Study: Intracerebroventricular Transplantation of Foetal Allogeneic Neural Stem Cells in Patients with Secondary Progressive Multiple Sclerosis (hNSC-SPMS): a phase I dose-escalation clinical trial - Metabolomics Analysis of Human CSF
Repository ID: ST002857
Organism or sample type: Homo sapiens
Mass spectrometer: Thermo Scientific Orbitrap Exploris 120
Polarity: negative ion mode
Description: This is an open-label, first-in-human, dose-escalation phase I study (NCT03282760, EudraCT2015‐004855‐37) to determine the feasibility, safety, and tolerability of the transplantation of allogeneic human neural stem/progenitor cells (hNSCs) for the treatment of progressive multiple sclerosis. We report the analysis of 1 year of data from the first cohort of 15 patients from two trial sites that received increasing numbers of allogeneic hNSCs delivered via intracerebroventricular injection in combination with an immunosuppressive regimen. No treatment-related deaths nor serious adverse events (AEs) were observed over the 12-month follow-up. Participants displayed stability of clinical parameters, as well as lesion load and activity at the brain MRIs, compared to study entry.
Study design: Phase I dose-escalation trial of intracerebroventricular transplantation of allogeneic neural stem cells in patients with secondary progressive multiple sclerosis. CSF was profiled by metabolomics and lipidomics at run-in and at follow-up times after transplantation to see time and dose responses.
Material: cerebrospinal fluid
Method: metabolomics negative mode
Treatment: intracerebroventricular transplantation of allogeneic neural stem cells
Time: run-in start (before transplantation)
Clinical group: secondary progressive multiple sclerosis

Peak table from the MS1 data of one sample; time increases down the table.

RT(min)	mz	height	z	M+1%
2.44	409.272	9.0e5	-	-
2.44	732.067	8.5e5	1	74
2.44	205.160	8.1e5	-	-
2.44	505.052	7.5e5	-	-
2.44	93.001	6.8e5	-	-
2.44	421.309	5.9e5	1	32
2.44	533.352	4.6e5	-	-
2.44	726.179	4.1e5	1	67
2.44	316.057	3.6e5	-	-
2.44	444.245	3.3e5	-	-
2.44	534.355	2.9e5	-	-
2.44	656.069	2.7e5	-	-
2.44	773.204	2.2e5	-	-
2.44	955.122	1.9e5	-	-
2.44	135.895	1.7e5	-	-
2.44	411.170	1.4e5	-	-
2.44	300.026	5.3e5	-	-
2.44	301.023	5.0e5	-	-
2.44	136.863	4.0e5	-	-
2.44	640.032	2.8e5	-	-
2.44	537.114	2.1e5	-	-
2.44	611.329	2.1e5	-	-
2.44	822.116	1.6e5	-	-
2.45	241.039	7.2e5	-	-
2.45	658.030	5.3e5	-	-
2.45	857.093	3.9e5	1	80
2.45	567.088	2.2e5	-	-
2.45	797.126	1.7e5	-	-
2.45	359.084	1.6e5	-	-
2.45	445.353	1.3e6	1	27
2.45	573.091	1.2e6	1	42
2.45	483.041	3.8e5	-	-
2.45	165.019	2.9e5	-	-
2.45	507.085	2.4e5	-	-
2.45	701.594	1.8e5	-	-
2.45	539.326	1.6e5	-	-
2.46	523.062	8.9e5	1	37
2.46	445.085	6.9e5	-	-
2.46	559.039	6.8e5	1	44
2.46	376.041	6.7e5	-	-
2.46	509.101	6.1e5	-	-
2.46	302.005	5.2e5	-	-
2.46	228.966	4.8e5	-	-
2.46	503.066	4.7e5	-	-
2.46	303.003	3.6e5	-	-
2.46	734.065	2.9e5	-	-
2.46	524.116	2.8e5	-	-
2.46	597.081	2.3e5	-	-
2.46	586.058	1.8e5	-	-
2.46	583.083	1.6e5	-	-
2.46	562.035	1.5e5	-	-
2.46	431.302	1.4e6	-	-
2.46	731.067	1.3e6	-	-
2.46	407.257	1.1e6	-	-
2.46	859.091	3.5e5	1	62
2.46	417.286	2.9e5	-	-
2.46	506.051	2.4e5	-	-
2.46	409.254	2.3e5	-	-
2.46	585.529	1.6e5	-	-
2.46	134.895	1.2e6	-	-
2.46	529.466	7.0e5	1	31
2.46	125.900	1.8e5	-	-
2.46	507.049	1.6e5	-	-
2.46	943.184	1.5e5	-	-
2.46	161.914	1.4e5	-	-
2.46	367.222	9.0e4	-	-
2.47	299.259	3.5e5	1	29
2.47	84.951	9.0e4	-	-
2.47	160.937	1.0e5	-	-
2.47	443.259	7.5e4	-	-
2.48	306.197	1.8e5	-	-
2.48	430.103	1.6e5	-	-
2.48	351.052	1.1e5	-	-
2.48	389.077	1.0e5	-	-
2.48	145.051	7.7e4	-	-
2.48	427.067	6.9e5	1	17
2.48	316.057	5.1e5	-	-
2.48	366.222	4.4e5	-	-
2.48	136.863	4.4e5	-	-
2.48	659.027	2.9e5	-	-
2.48	785.054	1.6e5	1	80
2.48	509.010	1.1e5	-	-
2.48	169.834	8.8e4	-	-
2.48	944.185	8.5e4	-	-
2.48	358.993	7.7e4	-	-
2.48	830.592	6.1e4	-	-
2.49	342.178	2.0e5	-	-
2.49	88.004	1.5e5	-	-
2.49	451.291	8.0e4	-	-
2.49	158.871	7.7e4	-	-
2.49	379.050	7.3e4	-	-
2.49	584.084	6.7e4	-	-
2.49	375.025	2.6e5	-	-
2.49	525.201	2.4e5	-	-
2.49	463.113	2.3e5	-	-
2.49	403.289	2.2e5	1	25
2.49	775.202	2.1e5	-	-
2.49	357.068	2.1e5	-	-
2.49	776.202	1.8e5	1	71
2.49	693.302	1.3e5	-	-
2.49	372.066	1.2e5	-	-
2.49	373.063	9.3e4	-	-
2.49	509.028	8.9e4	-	-
2.49	795.550	7.3e4	-	-
2.49	677.549	7.2e4	-	-
2.49	187.098	6.2e4	-	-
2.50	450.093	7.9e5	1	20
2.50	351.203	7.5e5	-	-
2.50	255.233	7.2e5	-	-
2.50	445.085	5.0e5	1	34
2.50	271.228	2.4e5	-	-
2.50	227.004	1.8e5	-	-
2.50	418.344	1.7e5	-	-
2.50	467.123	1.6e5	-	-
2.50	269.212	1.4e5	-	-
2.50	477.129	1.4e5	-	-
2.50	850.491	1.2e5	-	-
2.50	284.268	1.0e5	-	-
2.50	537.383	9.7e4	-	-
2.50	171.139	8.8e4	-	-
2.50	344.174	8.7e4	-	-
2.50	171.103	8.6e4	-	-
2.50	902.523	7.7e4	-	-
2.50	373.099	6.5e4	-	-
2.50	134.035	6.0e4	-	-
2.50	307.194	2.0e5	-	-
2.50	417.322	1.9e5	-	-
2.50	672.149	1.4e5	1	56
2.50	527.253	1.2e5	-	-
2.50	806.105	1.2e5	-	-
2.50	66.010	1.1e5	-	-
2.50	391.289	9.8e4	-	-
2.50	593.122	9.4e4	-	-
2.50	142.020	8.5e4	-	-
2.50	353.200	8.3e4	-	-
2.50	277.051	6.0e4	-	-
2.50	645.130	9.9e5	1	58
2.50	126.965	5.4e5	-	-
2.50	579.125	2.3e5	1	46
2.50	589.336	9.4e4	-	-
2.50	121.030	7.4e4	-	-
2.50	133.992	6.3e4	-	-
2.50	470.287	6.1e4	-	-
2.50	581.049	6.1e4	-	-
2.51	493.070	9.1e5	1	33
2.51	357.014	8.4e5	1	20
2.51	510.060	4.4e5	-	-
2.51	561.036	3.8e5	-	-
2.51	487.034	3.3e5	1	38
2.51	392.309	3.0e5	-	-
2.51	524.062	2.9e5	-	-
2.51	723.108	2.2e5	1	54
2.51	451.057	1.8e5	-	-
2.51	366.217	1.6e5	-	-
2.51	571.112	1.0e5	-	-
2.51	393.296	9.3e4	-	-
2.51	594.375	8.9e4	-	-
2.51	352.207	8.4e4	-	-
2.51	709.056	8.4e4	-	-
2.51	965.195	7.1e4	-	-
2.51	376.297	1.2e6	1	11
2.51	167.038	9.2e5	-	-
2.51	259.119	4.2e5	-	-
2.51	385.146	3.4e5	-	-
2.51	669.120	3.0e5	1	59
2.51	277.130	3.0e5	-	-
2.51	377.290	2.1e5	1	33
2.51	705.097	2.0e5	1	62
2.51	613.076	1.3e5	-	-
2.51	513.088	1.3e5	-	-
2.51	614.358	1.1e5	-	-
2.51	613.560	8.7e4	-	-
2.51	946.182	8.5e4	-	-
2.51	711.054	8.4e4	-	-
2.51	427.182	7.1e4	-	-
2.51	819.137	6.8e4	-	-
2.51	594.123	6.5e4	-	-
2.51	110.976	5.9e4	-	-
2.52	263.202	7.4e5	-	-
2.52	555.481	6.9e5	1	37
2.52	573.091	3.0e5	1	57
2.52	226.007	2.7e5	-	-
2.52	593.497	2.0e5	-	-
2.52	341.270	1.8e5	-	-
2.52	403.325	1.2e5	-	-
2.52	633.459	9.3e4	-	-
2.52	966.196	7.5e4	-	-
2.52	597.081	5.1e5	1	43
2.52	306.201	2.8e5	-	-
2.52	633.058	2.8e5	-	-
2.52	634.058	2.1e5	-	-
2.52	163.040	1.1e5	-	-
2.52	241.072	8.8e4	-	-
2.52	588.342	8.7e4	-	-
2.52	729.142	6.2e4	-	-
2.53	341.174	1.2e6	-	-
2.53	134.895	1.0e6	-	-
2.53	343.171	4.5e5	-	-
2.53	461.116	3.3e5	-	-
2.53	275.036	1.9e5	-	-
2.53	94.981	1.6e5	-	-
2.53	103.040	1.6e5	-	-
2.53	159.942	1.1e5	-	-
2.53	132.900	7.2e4	-	-
2.53	68.996	4.1e5	-	-
2.53	166.994	2.7e5	-	-
2.53	536.381	2.6e5	-	-
2.53	329.288	1.8e5	-	-
2.53	160.937	1.6e5	-	-
2.53	281.249	1.3e5	-	-
2.53	129.056	1.3e5	-	-
2.53	586.531	6.7e4	-	-
2.53	820.602	5.9e4	-	-
2.54	347.244	1.0e6	1	20
2.54	653.459	6.8e4	-	-
2.54	639.031	4.3e5	1	27
2.54	659.081	3.6e5	1	53
2.54	602.089	3.2e5	1	49
2.54	662.056	2.6e5	1	65
2.54	657.030	8.3e4	-	-
2.54	157.123	8.3e4	-	-
2.54	597.100	7.5e4	-	-
2.54	156.912	6.6e4	-	-
2.55	213.186	1.0e6	1	13
2.55	557.060	9.8e5	1	46
2.55	575.070	9.8e5	1	39
2.55	567.088	9.3e5	1	46
2.55	543.481	2.9e5	-	-
2.55	761.328	2.3e5	-	-
2.55	509.010	1.2e5	-	-
2.55	535.412	1.2e5	-	-
2.55	768.532	1.0e5	-	-
2.55	669.298	8.9e4	-	-
2.55	73.030	6.0e4	-	-
2.55	417.341	5.7e5	-	-
2.55	315.058	5.3e5	-	-
2.55	65.015	5.0e5	-	-
2.55	575.175	2.5e5	-	-
2.55	93.020	1.7e5	-	-
2.55	897.154	1.6e5	-	-
2.55	256.236	1.1e5	-	-
2.55	955.121	1.1e5	-	-
2.55	372.294	9.4e4	-	-
2.55	579.070	9.3e4	-	-
2.55	393.105	9.1e4	-	-
2.55	539.326	7.6e4	-	-
2.55	443.260	7.0e4	-	-
2.55	510.060	8.6e5	1	32
2.55	126.905	6.6e5	-	-
2.55	487.034	6.3e5	1	18
2.55	221.121	4.1e5	-	-
2.55	659.027	3.1e5	1	57
2.55	652.086	2.7e5	-	-
2.55	595.102	2.4e5	-	-
2.55	785.054	2.2e5	1	71
2.55	451.058	1.7e5	-	-
2.55	676.108	1.6e5	-	-
2.55	526.059	1.1e5	-	-
2.55	733.066	1.1e5	-	-
2.55	277.033	8.0e4	-	-
2.55	143.071	7.3e4	-	-
2.56	226.007	2.8e5	-	-
2.56	227.005	2.1e5	-	-
2.56	340.203	1.4e5	-	-
2.57	593.079	1.2e6	-	-
2.57	553.109	9.2e5	-	-
2.57	671.045	7.5e5	-	-
2.57	525.076	4.2e5	-	-
2.57	377.004	3.6e5	-	-
2.57	673.044	2.3e5	-	-
2.57	449.294	2.3e5	-	-
2.57	509.064	2.1e5	-	-
2.57	732.068	1.6e5	-	-
2.57	150.009	9.2e5	-	-
2.57	285.065	8.6e5	-	-
2.57	726.088	7.9e5	-	-
2.57	226.062	6.7e5	-	-
2.57	300.026	6.7e5	-	-
2.57	727.085	6.6e5	-	-
2.57	211.046	6.3e5	-	-
2.57	74.990	4.0e5	-	-
2.57	672.100	4.0e5	-	-
2.57	74.991	3.7e5	-	-
2.57	301.023	3.1e5	-	-
2.57	375.042	2.7e5	-	-
2.57	326.188	1.8e5	-	-
2.57	160.038	1.6e5	-	-
2.58	725.087	9.7e5	-	-
2.58	91.021	7.5e5	-	-
2.58	227.022	5.2e5	-	-
2.58	151.006	4.3e5	-	-
2.58	321.063	4.0e5	-	-
2.58	359.047	3.6e5	-	-
2.58	433.067	2.2e5	-	-
2.58	160.937	2.1e5	-	-
2.58	103.004	2.1e5	-	-
2.58	180.034	2.0e5	-	-
2.58	114.949	1.8e5	-	-
2.58	241.039	1.4e6	-	-
2.58	896.185	4.2e5	-	-
2.58	805.105	3.4e5	-	-
2.58	299.099	3.3e5	-	-
2.58	408.269	2.9e5	-	-
2.58	953.123	2.4e5	1	85
2.58	112.999	1.8e5	-	-
2.59	213.186	1.3e6	-	-
2.59	134.866	6.1e5	-	-
2.59	595.102	5.2e5	-	-
2.59	931.131	5.2e5	-	-
2.59	543.482	4.9e5	-	-
2.59	297.244	3.3e5	-	-
2.59	819.595	2.4e5	-	-
2.59	617.482	2.2e5	-	-
2.59	612.387	1.4e5	-	-
2.59	676.108	6.0e5	-	-
2.59	803.106	4.9e5	-	-
2.59	930.133	4.7e5	-	-
2.59	433.012	2.0e5	-	-
2.59	227.202	1.8e5	-	-
2.59	163.040	1.5e5	-	-
2.59	403.289	1.4e5	-	-
2.60	893.156	1.2e6	1	83
2.60	134.895	1.1e6	-	-
2.60	929.133	4.7e5	-	-
2.60	519.104	3.0e5	-	-
2.60	587.339	2.9e5	-	-
2.60	793.579	2.1e5	-	-
2.60	536.381	2.0e5	-	-
2.60	375.025	1.9e5	-	-
2.60	119.933	1.3e5	-	-
2.60	159.942	1.0e5	-	-
2.60	65.015	3.9e5	-	-
2.60	785.109	3.1e5	-	-
2.60	932.131	3.0e5	1	70
2.60	136.863	3.0e5	-	-
2.60	425.071	2.1e5	1	27
2.60	669.175	2.1e5	-	-
2.60	377.290	2.0e5	-	-
2.60	721.147	1.6e5	-	-
2.60	956.151	1.5e5	-	-
2.60	709.056	1.2e5	-	-
2.60	306.201	1.2e5	-	-
2.60	307.194	9.6e4	-	-
2.60	341.196	7.8e4	-	-
2.60	864.074	2.3e5	-	-
2.61	537.132	4.0e5	1	30
2.61	387.061	2.2e5	-	-
2.61	241.072	8.0e4	-	-
2.61	227.015	6.3e4	-	-
2.61	655.086	6.0e4	3	127
2.61	445.085	1.1e6	1	27
2.61	513.088	6.1e5	1	28
2.61	577.085	1.1e5	-	-
2.61	787.051	9.1e4	-	-
2.61	119.035	7.9e4	-	-
2.61	147.019	6.8e4	-	-
2.62	573.091	1.2e6	-	-
2.62	647.110	1.1e6	1	54
2.62	373.063	8.8e5	-	-
2.62	389.077	7.5e5	1	23
2.62	449.060	6.2e5	-	-
2.62	575.088	5.8e5	-	-
2.62	791.143	5.5e5	-	-
2.62	357.014	4.9e5	-	-
2.62	167.020	3.7e5	-	-
2.62	674.129	2.9e5	-	-
2.62	553.109	2.6e5	1	51
2.62	600.110	2.4e5	1	56
2.62	451.040	1.8e5	-	-
2.62	659.027	1.5e5	-	-
2.62	671.045	1.4e5	-	-
2.62	509.064	1.0e5	-	-
2.62	785.054	1.0e5	-	-
2.62	359.011	8.4e4	-	-
2.62	723.107	8.4e4	-	-
2.62	318.980	6.8e4	-	-
2.62	372.065	1.1e6	1	11
2.62	861.075	6.0e5	-	-
2.62	277.217	1.5e5	-	-
2.62	357.050	1.1e5	-	-
2.63	789.145	1.1e6	-	-
2.63	784.111	9.5e5	-	-
2.63	862.075	5.4e5	1	64
2.63	806.159	5.4e5	-	-
2.63	804.107	3.4e5	-	-
2.63	166.994	2.3e5	-	-
2.63	365.246	9.0e4	-	-
2.63	135.042	8.3e4	-	-
2.63	393.016	7.7e4	-	-
2.63	222.125	6.1e4	-	-
2.63	725.087	1.0e6	1	57
2.63	601.057	5.3e5	-	-
2.63	616.105	5.2e5	1	54
2.63	391.019	4.2e5	-	-
2.63	676.108	4.1e5	1	51
2.63	449.044	3.6e5	1	37
2.63	792.143	2.8e5	1	51
2.63	467.123	1.9e5	-	-
2.63	581.104	1.9e5	1	35
2.63	377.004	1.3e5	-	-
